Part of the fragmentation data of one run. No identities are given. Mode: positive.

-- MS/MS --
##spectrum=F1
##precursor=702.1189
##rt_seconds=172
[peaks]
237.139 ... 0.12
281.041 ... 0.17
293.165 ... 0.14
373.801 ... 0.13
414.208 ... 0.13
415.475 ... 0.13
434.119 ... 0.16
451.022 ... 0.13
475.090 ... 0.13
492.085 ... 0.16
573.072 ... 0.19
573.206 ... 0.11
600.810 ... 0.13
604.149 ... 0.13
632.908 ... 0.12
662.681 ... 0.13
668.805 ... 0.11
702.112 ... 1.00

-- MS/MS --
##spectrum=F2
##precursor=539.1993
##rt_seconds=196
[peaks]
59.937 ... 0.09
99.044 ... 0.09
136.929 ... 0.09
184.074 ... 0.13
223.811 ... 0.11
224.990 ... 0.10
239.155 ... 0.11
243.087 ... 0.22
268.168 ... 0.13
272.945 ... 0.10
330.961 ... 0.12
336.750 ... 0.11
357.048 ... 0.13
359.965 ... 0.09
377.143 ... 1.00
378.152 ... 0.22
397.192 ... 0.11
504.290 ... 0.10

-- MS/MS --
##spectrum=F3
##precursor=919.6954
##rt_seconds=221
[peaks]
180.872 ... 0.66
321.140 ... 0.81
337.119 ... 0.80
342.211 ... 0.78
385.232 ... 0.67
463.844 ... 0.61
497.222 ... 0.69
555.441 ... 0.88
642.295 ... 0.92
690.795 ... 1.00
690.967 ... 0.70
704.277 ... 0.86
708.636 ... 0.77
730.202 ... 0.66
732.374 ... 0.72
741.932 ... 0.81
748.944 ... 1.00
811.010 ... 0.73

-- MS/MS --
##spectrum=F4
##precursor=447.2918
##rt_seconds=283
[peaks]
83.027 ... 0.10
133.102 ... 0.12
140.078 ... 0.12
154.930 ... 0.15
159.080 ... 0.12
159.115 ... 0.09
183.035 ... 0.13
184.110 ... 0.09
198.084 ... 0.12
207.015 ... 0.09
273.030 ... 0.10
315.123 ... 0.12
355.135 ... 0.12
364.953 ... 0.10
389.241 ... 0.10
404.267 ... 0.10
414.960 ... 0.12
447.292 ... 1.00

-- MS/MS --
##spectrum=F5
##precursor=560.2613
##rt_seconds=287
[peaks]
85.062 ... 0.07
140.070 ... 0.09
182.063 ... 0.09
184.075 ... 0.08
229.117 ... 0.07
259.044 ... 0.09
286.189 ... 0.08
337.252 ... 0.21
359.994 ... 0.07
506.226 ... 0.07
507.280 ... 0.09
523.240 ... 0.08
534.186 ... 0.11
554.246 ... 0.10
555.251 ... 0.07
557.256 ... 0.08
558.635 ... 0.07
560.262 ... 1.00

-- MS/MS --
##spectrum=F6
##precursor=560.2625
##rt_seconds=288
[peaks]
86.098 ... 0.10
125.000 ... 0.11
184.072 ... 0.12
229.144 ... 0.11
257.093 ... 0.10
337.191 ... 0.10
337.250 ... 0.12
411.025 ... 0.10
462.278 ... 0.12
466.811 ... 0.10
494.247 ... 0.11
536.223 ... 0.11
554.244 ... 0.16
554.293 ... 0.10
556.247 ... 0.11
557.243 ... 0.17
558.335 ... 0.10
560.260 ... 1.00

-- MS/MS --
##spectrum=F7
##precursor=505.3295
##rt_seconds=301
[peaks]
131.003 ... 0.12
140.068 ... 0.49
149.024 ... 0.12
167.003 ... 0.13
207.172 ... 0.16
214.183 ... 0.12
262.057 ... 0.16
293.103 ... 0.13
305.174 ... 0.13
319.240 ... 0.11
327.091 ... 0.14
339.077 ... 0.14
348.097 ... 0.12
361.399 ... 0.13
376.892 ... 0.12
404.166 ... 0.11
472.471 ... 0.14
505.332 ... 1.00

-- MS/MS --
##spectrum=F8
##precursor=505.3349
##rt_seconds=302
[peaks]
70.070 ... 0.08
146.993 ... 0.09
147.138 ... 0.11
183.098 ... 0.08
185.137 ... 0.09
221.116 ... 0.07
231.093 ... 0.07
232.079 ... 0.08
237.173 ... 0.07
250.916 ... 0.11
262.028 ... 0.08
265.091 ... 0.08
291.015 ... 0.09
326.807 ... 0.09
341.035 ... 0.07
422.984 ... 0.08
424.179 ... 0.08
505.334 ... 1.00

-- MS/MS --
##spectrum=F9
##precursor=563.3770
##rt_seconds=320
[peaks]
47.039 ... 0.10
116.074 ... 0.09
184.083 ... 0.13
186.082 ... 0.10
249.155 ... 0.10
306.066 ... 0.10
349.133 ... 0.12
375.987 ... 0.10
386.927 ... 0.09
390.898 ... 0.10
410.691 ... 0.10
419.089 ... 0.11
427.144 ... 0.09
431.287 ... 0.09
466.188 ... 0.09
468.178 ... 0.10
483.287 ... 0.11
563.377 ... 1.00

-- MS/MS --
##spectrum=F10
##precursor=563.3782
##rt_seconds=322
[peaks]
115.960 ... 0.13
117.059 ... 0.15
137.024 ... 0.13
164.116 ... 0.12
184.094 ... 0.16
193.025 ... 0.13
216.064 ... 0.13
224.912 ... 0.12
250.107 ... 0.16
250.179 ... 0.13
252.091 ... 0.13
299.017 ... 0.12
331.941 ... 0.12
337.907 ... 0.14
357.141 ... 0.14
389.084 ... 0.12
462.474 ... 0.14
563.373 ... 1.00

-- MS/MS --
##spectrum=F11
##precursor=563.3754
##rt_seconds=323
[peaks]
109.099 ... 0.14
118.000 ... 0.14
184.072 ... 0.12
242.183 ... 0.12
258.092 ... 0.15
259.079 ... 0.14
317.000 ... 0.12
318.743 ... 0.11
338.028 ... 0.15
383.194 ... 0.12
393.863 ... 0.11
403.053 ... 0.12
435.221 ... 0.11
451.486 ... 0.15
465.262 ... 0.20
501.001 ... 0.14
525.292 ... 0.14
563.375 ... 1.00

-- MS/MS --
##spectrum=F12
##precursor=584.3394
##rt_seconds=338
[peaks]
104.115 ... 0.21
124.996 ... 0.14
177.173 ... 0.17
184.074 ... 1.00
194.012 ... 0.12
229.034 ... 0.13
267.141 ... 0.13
297.247 ... 0.12
299.046 ... 0.12
311.152 ... 0.12
368.089 ... 0.13
378.891 ... 0.13
471.246 ... 0.13
507.197 ... 0.14
524.219 ... 0.14
566.297 ... 0.14
566.336 ... 0.33
576.213 ... 0.12

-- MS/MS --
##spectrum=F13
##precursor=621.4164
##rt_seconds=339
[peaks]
113.997 ... 0.11
151.014 ... 0.11
176.074 ... 0.10
195.083 ... 0.10
202.103 ... 0.09
211.143 ... 0.09
238.903 ... 0.08
277.016 ... 0.09
365.200 ... 0.09
373.029 ... 0.09
375.109 ... 0.09
400.173 ... 0.09
409.122 ... 0.10
488.314 ... 0.09
548.255 ... 0.09
558.012 ... 0.09
569.187 ... 0.12
621.418 ... 1.00

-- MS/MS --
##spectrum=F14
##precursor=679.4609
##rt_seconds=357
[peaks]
86.098 ... 0.10
104.106 ... 0.18
131.000 ... 0.12
169.106 ... 0.09
184.075 ... 0.11
189.047 ... 0.12
240.999 ... 0.09
248.156 ... 0.10
271.066 ... 0.09
286.182 ... 0.09
290.974 ... 0.09
292.227 ... 0.09
385.997 ... 0.11
456.004 ... 0.12
460.813 ... 0.09
557.847 ... 0.12
677.433 ... 0.11
679.464 ... 1.00

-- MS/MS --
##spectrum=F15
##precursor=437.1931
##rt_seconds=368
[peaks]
88.040 ... 0.13
104.061 ... 0.11
114.029 ... 0.11
150.109 ... 0.11
150.894 ... 0.11
157.060 ... 0.11
169.073 ... 0.15
184.074 ... 0.12
199.112 ... 0.11
215.054 ... 0.13
222.060 ... 0.11
240.148 ... 0.11
259.099 ... 0.12
334.172 ... 0.11
343.186 ... 0.14
391.146 ... 0.11
409.139 ... 0.12
437.194 ... 1.00

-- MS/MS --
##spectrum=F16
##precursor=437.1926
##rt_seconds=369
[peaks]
81.034 ... 0.05
86.096 ... 0.04
119.089 ... 0.06
131.091 ... 0.04
218.067 ... 0.04
221.119 ... 0.04
225.900 ... 0.04
229.964 ... 0.04
240.096 ... 0.03
252.063 ... 0.03
303.124 ... 0.03
304.133 ... 0.08
343.178 ... 0.04
349.010 ... 0.04
377.020 ... 0.05
409.017 ... 0.04
427.123 ... 0.04
437.194 ... 1.00

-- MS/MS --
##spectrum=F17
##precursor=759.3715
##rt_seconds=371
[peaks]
119.081 ... 0.06
143.141 ... 0.05
147.078 ... 0.05
184.072 ... 0.09
207.098 ... 0.06
270.207 ... 0.05
324.795 ... 0.05
341.171 ... 0.06
373.271 ... 0.05
388.250 ... 0.07
392.772 ... 0.05
394.965 ... 0.06
406.012 ... 0.06
437.003 ... 0.05
437.192 ... 1.00
437.245 ... 0.11
438.199 ... 0.40
439.201 ... 0.07

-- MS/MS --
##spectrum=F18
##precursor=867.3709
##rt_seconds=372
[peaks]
185.088 ... 0.07
198.921 ... 0.06
277.188 ... 0.07
288.143 ... 0.06
390.863 ... 0.07
395.656 ... 0.07
414.697 ... 0.08
419.187 ... 0.07
437.189 ... 0.07
453.167 ... 1.00
454.169 ... 0.40
455.169 ... 0.11
457.172 ... 0.08
459.266 ... 0.08
468.974 ... 0.07
470.008 ... 0.07
574.868 ... 0.08
664.734 ... 0.07

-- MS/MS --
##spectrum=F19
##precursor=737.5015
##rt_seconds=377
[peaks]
104.110 ... 0.17
122.909 ... 0.16
247.127 ... 0.16
345.159 ... 0.17
359.034 ... 0.18
364.672 ... 0.15
406.280 ... 0.18
407.235 ... 0.16
411.300 ... 0.16
429.679 ... 0.18
435.732 ... 0.15
437.192 ... 0.15
495.191 ... 0.16
531.040 ... 0.16
600.391 ... 0.15
624.818 ... 0.22
678.153 ... 0.16
737.505 ... 1.00

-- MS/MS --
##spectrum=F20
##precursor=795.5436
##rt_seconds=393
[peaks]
104.108 ... 0.25
184.076 ... 0.43
185.075 ... 0.15
355.086 ... 0.13
368.874 ... 0.13
385.169 ... 0.14
403.181 ... 0.13
407.237 ... 0.14
497.310 ... 0.17
503.194 ... 0.13
514.190 ... 0.13
520.343 ... 0.24
560.761 ... 0.13
588.777 ... 0.17
589.693 ... 0.14
633.198 ... 0.16
635.335 ... 0.14
795.543 ... 1.00

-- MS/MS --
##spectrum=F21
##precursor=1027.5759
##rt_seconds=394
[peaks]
98.982 ... 0.14
142.021 ... 0.14
177.119 ... 0.14
385.273 ... 0.58
485.288 ... 0.16
500.268 ... 0.12
502.294 ... 0.46
503.295 ... 0.25
508.282 ... 0.18
520.336 ... 0.73
521.341 ... 0.43
524.278 ... 0.22
526.294 ... 1.00
526.971 ... 0.13
527.290 ... 0.72
542.322 ... 0.22
544.326 ... 0.13
569.362 ... 0.15

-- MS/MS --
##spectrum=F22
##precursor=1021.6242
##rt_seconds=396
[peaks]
104.106 ... 0.20
184.075 ... 0.15
388.732 ... 0.14
478.310 ... 0.12
502.321 ... 0.17
502.421 ... 0.16
506.234 ... 0.12
520.341 ... 1.00
521.341 ... 0.34
522.325 ... 0.14
532.259 ... 0.16
542.313 ... 0.19
544.332 ... 0.14
545.338 ... 0.17
568.346 ... 0.30
590.317 ... 0.43
648.323 ... 0.16
1005.420 ... 0.13

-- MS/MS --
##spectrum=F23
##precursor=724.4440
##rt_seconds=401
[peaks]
138.071 ... 0.08
143.051 ... 0.08
167.178 ... 0.08
184.073 ... 1.00
185.074 ... 0.08
189.170 ... 0.09
313.272 ... 0.11
334.285 ... 0.10
355.236 ... 0.08
357.211 ... 0.10
371.223 ... 0.08
391.244 ... 0.15
497.183 ... 0.08
518.317 ... 0.09
529.343 ... 0.09
670.410 ... 0.09
706.379 ... 0.08
724.441 ... 0.10

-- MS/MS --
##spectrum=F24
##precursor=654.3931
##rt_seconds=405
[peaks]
86.096 ... 0.13
184.073 ... 1.00
185.080 ... 0.12
199.107 ... 0.11
207.986 ... 0.12
223.148 ... 0.13
244.950 ... 0.12
313.261 ... 0.12
333.202 ... 0.43
335.222 ... 0.14
390.698 ... 0.12
436.300 ... 0.12
499.076 ... 0.13
509.221 ... 0.12
561.327 ... 0.12
618.369 ... 0.21
634.384 ... 0.12
651.394 ... 0.11

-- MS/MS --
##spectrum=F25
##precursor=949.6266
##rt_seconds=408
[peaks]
104.108 ... 0.08
105.110 ... 0.05
184.072 ... 0.11
185.078 ... 0.04
192.865 ... 0.03
313.354 ... 0.04
427.795 ... 0.05
478.314 ... 0.04
479.332 ... 0.07
483.825 ... 0.05
496.339 ... 1.00
497.347 ... 0.21
498.344 ... 0.08
518.317 ... 0.22
579.375 ... 0.04
591.360 ... 0.04
851.561 ... 0.04
928.495 ... 0.04

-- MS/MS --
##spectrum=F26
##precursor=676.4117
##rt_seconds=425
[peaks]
86.099 ... 0.07
95.090 ... 0.07
140.070 ... 0.07
161.059 ... 0.07
184.073 ... 1.00
185.076 ... 0.20
186.079 ... 0.07
302.371 ... 0.06
329.980 ... 0.06
349.237 ... 0.14
371.214 ... 0.06
391.283 ... 0.06
400.216 ... 0.06
431.517 ... 0.06
489.305 ... 0.05
599.297 ... 0.07
617.308 ... 0.06
676.419 ... 0.13

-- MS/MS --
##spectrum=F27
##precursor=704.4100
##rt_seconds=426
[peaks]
86.109 ... 0.10
98.982 ... 0.09
119.080 ... 0.12
126.005 ... 0.09
147.082 ... 0.11
181.956 ... 0.10
184.074 ... 1.00
185.065 ... 0.10
313.270 ... 0.11
385.181 ... 0.13
390.835 ... 0.09
393.256 ... 0.09
467.348 ... 0.10
501.313 ... 0.11
533.319 ... 0.10
565.370 ... 0.10
645.336 ... 0.11
704.406 ... 0.18

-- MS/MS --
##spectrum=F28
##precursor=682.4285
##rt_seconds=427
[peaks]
86.101 ... 0.09
184.073 ... 1.00
185.076 ... 0.20
326.268 ... 0.08
339.293 ... 0.09
349.227 ... 0.09
355.183 ... 0.13
375.258 ... 0.07
387.251 ... 0.08
399.242 ... 0.08
438.324 ... 0.08
501.316 ... 0.12
551.246 ... 0.09
582.268 ... 0.07
625.269 ... 0.07
632.389 ... 0.16
633.397 ... 0.09
680.400 ... 0.07

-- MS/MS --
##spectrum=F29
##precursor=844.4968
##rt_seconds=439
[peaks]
148.046 ... 0.12
161.135 ... 0.13
172.136 ... 0.12
184.074 ... 1.00
185.075 ... 0.24
220.127 ... 0.12
229.127 ... 0.14
313.272 ... 0.19
443.208 ... 0.17
526.214 ... 0.12
625.459 ... 0.16
661.600 ... 0.21
662.607 ... 0.17
725.376 ... 0.12
825.492 ... 0.14
828.502 ... 0.12
842.470 ... 0.13
844.501 ... 0.12

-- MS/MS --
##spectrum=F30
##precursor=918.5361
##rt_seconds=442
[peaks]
104.108 ... 0.13
105.110 ... 0.10
169.109 ... 0.12
184.074 ... 1.00
287.000 ... 0.10
339.285 ... 0.10
341.301 ... 0.10
379.236 ... 0.10
450.279 ... 0.11
482.324 ... 0.11
616.335 ... 0.12
633.385 ... 0.12
643.449 ... 0.10
646.405 ... 0.10
744.463 ... 0.11
866.529 ... 0.10
916.508 ... 0.12
918.533 ... 0.14

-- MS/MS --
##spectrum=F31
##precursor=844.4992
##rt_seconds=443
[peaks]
109.064 ... 0.08
184.074 ... 1.00
185.076 ... 0.22
185.137 ... 0.08
313.270 ... 0.12
341.226 ... 0.07
369.211 ... 0.07
397.315 ... 0.08
429.227 ... 0.08
482.312 ... 0.14
491.207 ... 0.08
496.349 ... 0.14
526.289 ... 0.08
661.616 ... 0.13
809.458 ... 0.08
810.506 ... 0.10
828.541 ... 0.08
844.491 ... 0.10

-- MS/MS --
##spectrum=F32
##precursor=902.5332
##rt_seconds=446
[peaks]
82.976 ... 0.11
155.015 ... 0.12
173.079 ... 0.12
184.075 ... 1.00
185.069 ... 0.12
267.271 ... 0.12
380.894 ... 0.14
478.333 ... 0.13
547.041 ... 0.11
625.360 ... 0.14
681.262 ... 0.13
686.393 ... 0.11
690.497 ... 0.13
884.546 ... 0.12
898.538 ... 0.11
899.522 ... 0.15
900.529 ... 0.29
902.539 ... 0.25

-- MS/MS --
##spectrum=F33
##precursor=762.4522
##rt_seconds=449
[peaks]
139.084 ... 0.09
161.142 ... 0.08
173.014 ... 0.08
184.072 ... 1.00
184.111 ... 0.09
185.077 ... 0.14
286.985 ... 0.14
313.282 ... 0.08
344.266 ... 0.09
373.231 ... 0.11
475.228 ... 0.08
525.374 ... 0.08
546.347 ... 0.10
625.519 ... 0.09
646.406 ... 0.18
647.419 ... 0.09
718.427 ... 0.09
759.311 ... 0.09

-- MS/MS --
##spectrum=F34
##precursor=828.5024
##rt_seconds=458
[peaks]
184.074 ... 1.00
261.117 ... 0.08
269.119 ... 0.08
313.270 ... 0.11
313.298 ... 0.11
365.210 ... 0.08
407.221 ... 0.08
422.215 ... 0.08
571.383 ... 0.09
633.450 ... 0.09
651.450 ... 0.11
669.467 ... 0.08
673.258 ... 0.09
735.329 ... 0.08
768.131 ... 0.10
812.517 ... 0.08
826.490 ... 0.10
828.500 ... 0.27

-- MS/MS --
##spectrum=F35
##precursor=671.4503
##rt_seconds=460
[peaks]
88.049 ... 0.05
141.063 ... 0.07
184.074 ... 0.14
193.094 ... 0.05
262.196 ... 0.05
332.184 ... 0.05
345.225 ... 0.05
346.249 ... 0.05
347.218 ... 1.00
347.290 ... 0.05
348.222 ... 0.15
349.272 ... 0.05
351.259 ... 0.05
378.133 ... 0.05
485.320 ... 0.06
488.352 ... 0.05
614.155 ... 0.05
669.344 ... 0.05

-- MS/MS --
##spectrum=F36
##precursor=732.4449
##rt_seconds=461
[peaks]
182.093 ... 0.07
183.830 ... 0.07
184.074 ... 1.00
185.077 ... 0.11
186.079 ... 0.07
311.085 ... 0.07
375.108 ... 0.07
400.264 ... 0.07
411.196 ... 0.07
421.240 ... 0.08
462.291 ... 0.07
506.368 ... 0.08
533.410 ... 0.09
614.993 ... 0.07
644.401 ... 0.07
676.144 ... 0.07
711.315 ... 0.08
732.444 ... 0.11

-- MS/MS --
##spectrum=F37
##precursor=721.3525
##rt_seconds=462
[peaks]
80.971 ... 0.11
142.056 ... 0.11
184.074 ... 1.00
185.075 ... 0.22
186.082 ... 0.19
283.021 ... 0.82
283.067 ... 0.12
347.221 ... 0.15
375.247 ... 0.10
396.242 ... 0.10
397.236 ... 0.12
399.250 ... 0.22
400.252 ... 0.21
439.345 ... 0.23
461.328 ... 0.50
517.347 ... 0.10
592.971 ... 0.10
721.349 ... 0.89

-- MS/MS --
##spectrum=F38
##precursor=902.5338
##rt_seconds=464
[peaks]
184.074 ... 1.00
185.078 ... 0.12
341.381 ... 0.10
425.326 ... 0.09
511.363 ... 0.10
582.365 ... 0.09
591.390 ... 0.09
610.314 ... 0.10
627.384 ... 0.10
712.461 ... 0.13
714.713 ... 0.10
748.443 ... 0.12
801.291 ... 0.09
880.502 ... 0.12
884.523 ... 0.09
885.424 ... 0.10
899.502 ... 0.13
900.525 ... 0.11

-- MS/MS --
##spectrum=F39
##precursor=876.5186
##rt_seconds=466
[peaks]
142.941 ... 0.08
181.083 ... 0.10
184.073 ... 1.00
187.084 ... 0.09
217.085 ... 0.09
363.253 ... 0.09
410.341 ... 0.10
413.282 ... 0.10
492.323 ... 0.09
687.617 ... 0.13
734.430 ... 0.12
735.411 ... 0.09
735.451 ... 0.11
795.909 ... 0.08
872.570 ... 0.11
873.547 ... 0.09
874.492 ... 0.13
874.557 ... 0.11

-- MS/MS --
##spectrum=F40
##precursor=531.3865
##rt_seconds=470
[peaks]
133.029 ... 0.07
150.058 ... 0.09
184.079 ... 0.06
205.126 ... 0.09
217.088 ... 0.08
230.133 ... 0.09
242.285 ... 0.09
272.224 ... 0.10
290.121 ... 0.10
307.224 ... 0.06
328.164 ... 0.11
342.234 ... 0.09
351.247 ... 0.09
356.287 ... 0.08
399.153 ... 0.07
411.212 ... 0.10
506.369 ... 0.09
531.385 ... 1.00

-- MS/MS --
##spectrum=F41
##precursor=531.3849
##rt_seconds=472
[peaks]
162.974 ... 0.09
191.019 ... 0.08
199.160 ... 0.07
226.044 ... 0.11
240.096 ... 0.13
247.117 ... 0.07
248.137 ... 0.11
278.268 ... 0.09
280.005 ... 0.10
311.215 ... 0.09
318.130 ... 0.08
320.994 ... 0.10
329.198 ... 0.09
340.283 ... 0.08
397.259 ... 0.10
479.706 ... 0.10
529.342 ... 0.11
531.385 ... 1.00

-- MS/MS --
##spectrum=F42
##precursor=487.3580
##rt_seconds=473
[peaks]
110.106 ... 0.10
125.000 ... 0.08
184.080 ... 0.09
200.078 ... 0.09
223.014 ... 0.08
267.046 ... 0.09
279.210 ... 0.07
304.102 ... 0.07
306.098 ... 0.08
314.224 ... 0.08
343.237 ... 0.06
392.668 ... 0.12
395.201 ... 0.07
440.896 ... 0.06
444.262 ... 0.06
445.713 ... 0.08
458.745 ... 0.07
487.361 ... 1.00

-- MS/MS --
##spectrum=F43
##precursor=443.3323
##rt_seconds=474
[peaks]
126.004 ... 0.07
128.990 ... 0.07
133.104 ... 0.07
142.948 ... 0.07
159.116 ... 0.08
176.995 ... 0.08
184.074 ... 0.18
203.058 ... 0.07
213.122 ... 0.08
221.050 ... 0.08
240.106 ... 0.09
258.104 ... 0.07
281.113 ... 0.09
293.212 ... 0.07
322.841 ... 0.08
339.198 ... 0.08
426.071 ... 0.07
443.334 ... 1.00

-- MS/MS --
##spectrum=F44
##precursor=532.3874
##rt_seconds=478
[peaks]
89.009 ... 0.21
117.088 ... 0.22
132.101 ... 0.23
191.999 ... 0.23
201.069 ... 0.18
228.868 ... 0.19
242.283 ... 0.18
275.074 ... 0.17
321.086 ... 0.17
329.226 ... 0.21
389.229 ... 0.22
392.011 ... 0.20
476.268 ... 0.21
486.254 ... 0.20
499.267 ... 0.23
511.044 ... 0.19
529.332 ... 0.25
532.388 ... 1.00

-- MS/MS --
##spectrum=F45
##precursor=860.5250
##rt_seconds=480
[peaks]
125.006 ... 0.06
135.077 ... 0.05
183.042 ... 0.06
184.074 ... 1.00
185.078 ... 0.09
199.076 ... 0.05
273.156 ... 0.05
281.138 ... 0.06
377.260 ... 0.14
413.295 ... 0.05
527.378 ... 0.05
598.402 ... 0.05
798.526 ... 0.07
842.522 ... 0.09
843.543 ... 0.10
844.532 ... 0.09
857.565 ... 0.09
860.527 ... 0.27

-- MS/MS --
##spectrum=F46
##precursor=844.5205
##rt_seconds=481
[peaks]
89.058 ... 0.06
100.904 ... 0.06
183.133 ... 0.08
184.075 ... 1.00
185.080 ... 0.09
241.123 ... 0.06
313.274 ... 0.06
325.179 ... 0.06
339.288 ... 0.07
377.268 ... 0.08
451.255 ... 0.06
602.357 ... 0.06
616.622 ... 0.06
661.612 ... 0.09
829.544 ... 0.06
829.594 ... 0.07
842.509 ... 0.06
844.523 ... 0.11

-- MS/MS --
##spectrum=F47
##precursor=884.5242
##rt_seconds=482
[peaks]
104.122 ... 0.08
133.065 ... 0.07
171.876 ... 0.09
184.073 ... 1.00
184.113 ... 0.08
334.918 ... 0.07
341.295 ... 0.07
342.301 ... 0.07
605.511 ... 0.07
742.452 ... 0.07
798.485 ... 0.10
823.540 ... 0.07
839.164 ... 0.08
851.498 ... 0.07
866.493 ... 0.08
881.483 ... 0.08
882.508 ... 0.12
884.532 ... 0.12

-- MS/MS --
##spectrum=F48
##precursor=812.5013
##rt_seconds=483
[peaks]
104.108 ... 0.08
133.097 ... 0.08
166.080 ... 0.09
184.074 ... 1.00
185.077 ... 0.15
206.163 ... 0.10
259.826 ... 0.08
305.185 ... 0.08
307.195 ... 0.08
311.261 ... 0.14
341.308 ... 0.09
395.324 ... 0.13
496.325 ... 0.08
637.481 ... 0.09
643.468 ... 0.08
655.477 ... 0.09
794.491 ... 0.08
808.564 ... 0.08

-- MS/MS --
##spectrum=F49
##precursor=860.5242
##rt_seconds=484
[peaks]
123.037 ... 0.09
184.073 ... 1.00
185.077 ... 0.21
207.842 ... 0.12
222.908 ... 0.10
232.045 ... 0.09
313.275 ... 0.10
328.066 ... 0.09
411.018 ... 0.09
452.729 ... 0.11
509.280 ... 0.09
533.356 ... 0.10
599.502 ... 0.12
628.315 ... 0.10
773.359 ... 0.11
797.471 ... 0.09
858.516 ... 0.17
860.521 ... 0.13

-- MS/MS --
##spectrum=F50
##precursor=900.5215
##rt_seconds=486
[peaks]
146.981 ... 0.08
170.137 ... 0.11
184.074 ... 1.00
185.079 ... 0.12
255.026 ... 0.10
263.107 ... 0.10
286.908 ... 0.09
378.284 ... 0.09
444.288 ... 0.09
481.262 ... 0.09
580.352 ... 0.10
650.405 ... 0.09
704.403 ... 0.09
744.451 ... 0.14
870.864 ... 0.08
883.457 ... 0.08
884.527 ... 0.11
898.578 ... 0.12

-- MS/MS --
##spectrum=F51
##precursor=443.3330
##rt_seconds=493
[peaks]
99.082 ... 0.16
123.044 ... 0.13
124.998 ... 0.12
136.082 ... 0.13
173.077 ... 0.11
174.020 ... 0.11
180.154 ... 0.11
184.069 ... 0.17
189.164 ... 0.11
223.104 ... 0.11
224.868 ... 0.13
282.068 ... 0.11
297.696 ... 0.11
315.879 ... 0.13
338.310 ... 0.16
387.331 ... 0.12
399.235 ... 0.15
443.332 ... 1.00

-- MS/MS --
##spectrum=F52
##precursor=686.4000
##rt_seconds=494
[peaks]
141.058 ... 0.13
184.073 ... 1.00
185.075 ... 0.17
221.178 ... 0.12
239.133 ... 0.13
331.223 ... 0.25
341.054 ... 0.14
355.225 ... 0.12
367.224 ... 0.16
378.342 ... 0.13
379.226 ... 0.31
380.080 ... 0.14
380.227 ... 0.29
490.314 ... 0.13
504.326 ... 0.17
624.441 ... 0.12
625.350 ... 0.12
627.333 ... 0.40

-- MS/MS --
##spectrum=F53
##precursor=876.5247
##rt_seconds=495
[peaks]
146.000 ... 0.06
157.103 ... 0.05
184.073 ... 1.00
341.308 ... 0.08
362.921 ... 0.05
392.287 ... 0.05
447.319 ... 0.05
450.233 ... 0.06
453.322 ... 0.05
527.318 ... 0.05
568.334 ... 0.05
687.626 ... 0.08
693.476 ... 0.07
856.574 ... 0.06
858.515 ... 0.07
874.537 ... 0.07
874.580 ... 0.09
876.529 ... 0.11

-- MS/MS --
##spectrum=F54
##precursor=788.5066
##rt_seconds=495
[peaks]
98.985 ... 0.13
117.070 ... 0.12
184.073 ... 1.00
185.083 ... 0.27
197.187 ... 0.11
205.126 ... 0.14
226.044 ... 0.11
296.175 ... 0.11
330.097 ... 0.11
341.087 ... 0.11
449.205 ... 0.11
473.285 ... 0.11
496.341 ... 0.11
527.376 ... 0.17
541.130 ... 0.11
605.545 ... 0.13
606.544 ... 0.12
788.503 ... 0.18

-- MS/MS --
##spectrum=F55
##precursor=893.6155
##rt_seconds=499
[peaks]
184.072 ... 1.00
198.244 ... 0.10
222.092 ... 0.09
236.992 ... 0.09
266.063 ... 0.09
360.188 ... 0.11
449.356 ... 0.09
451.271 ... 0.09
575.283 ... 0.09
606.373 ... 0.09
637.513 ... 0.09
831.438 ... 0.09
835.482 ... 0.14
852.972 ... 0.10
878.585 ... 0.09
890.562 ... 0.10
891.579 ... 0.11
893.620 ... 0.19

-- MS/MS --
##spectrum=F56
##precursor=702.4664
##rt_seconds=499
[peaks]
82.039 ... 0.07
86.094 ... 0.08
140.076 ... 0.08
184.072 ... 1.00
185.079 ... 0.10
198.140 ... 0.07
224.134 ... 0.07
307.865 ... 0.07
335.218 ... 0.11
364.266 ... 0.06
391.250 ... 0.10
433.180 ... 0.09
478.410 ... 0.08
541.400 ... 0.11
603.405 ... 0.07
611.961 ... 0.08
647.459 ... 0.07
700.455 ... 0.09

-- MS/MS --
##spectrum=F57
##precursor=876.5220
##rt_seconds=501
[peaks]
86.096 ... 0.08
178.103 ... 0.08
184.074 ... 1.00
185.076 ... 0.14
206.078 ... 0.08
317.248 ... 0.08
360.263 ... 0.08
496.345 ... 0.09
500.304 ... 0.08
504.376 ... 0.09
660.430 ... 0.19
687.636 ... 0.18
688.624 ... 0.08
690.623 ... 0.08
691.451 ... 0.08
857.587 ... 0.08
872.558 ... 0.14
876.531 ... 0.17

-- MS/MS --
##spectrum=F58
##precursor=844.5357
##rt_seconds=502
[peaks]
104.106 ... 0.11
111.018 ... 0.07
143.083 ... 0.06
182.974 ... 0.06
184.075 ... 1.00
185.074 ... 0.08
186.078 ... 0.09
189.091 ... 0.06
191.069 ... 0.06
223.104 ... 0.07
245.190 ... 0.06
278.232 ... 0.06
352.284 ... 0.06
496.339 ... 0.07
661.605 ... 0.13
830.565 ... 0.06
841.520 ... 0.06
844.529 ... 0.10

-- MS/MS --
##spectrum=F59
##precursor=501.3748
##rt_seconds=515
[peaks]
109.095 ... 0.12
143.000 ... 0.13
184.072 ... 0.11
211.211 ... 0.11
247.132 ... 0.11
263.165 ... 0.10
275.159 ... 0.11
286.125 ... 0.11
287.148 ... 0.12
307.191 ... 0.11
333.242 ... 0.10
339.212 ... 0.11
401.266 ... 0.11
415.219 ... 0.10
423.306 ... 0.13
428.257 ... 0.10
454.900 ... 0.12
501.375 ... 1.00

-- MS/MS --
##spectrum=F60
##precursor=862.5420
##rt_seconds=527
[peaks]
135.111 ... 0.07
146.979 ... 0.08
184.075 ... 1.00
185.077 ... 0.18
186.082 ... 0.11
221.125 ... 0.06
246.177 ... 0.08
247.136 ... 0.07
308.304 ... 0.06
341.304 ... 0.06
370.151 ... 0.06
442.150 ... 0.06
681.532 ... 0.06
776.513 ... 0.06
840.556 ... 0.09
841.588 ... 0.08
859.579 ... 0.12
860.479 ... 0.08

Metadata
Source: Mus musculus
MS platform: maXis
This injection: extract: ethanol-water (9:1); method: extraction ethanol-water (9:1); C18 positive ESI; sex: female; genotype: specific pathogen free; health: healthy
Title: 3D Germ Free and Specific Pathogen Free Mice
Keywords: mouse
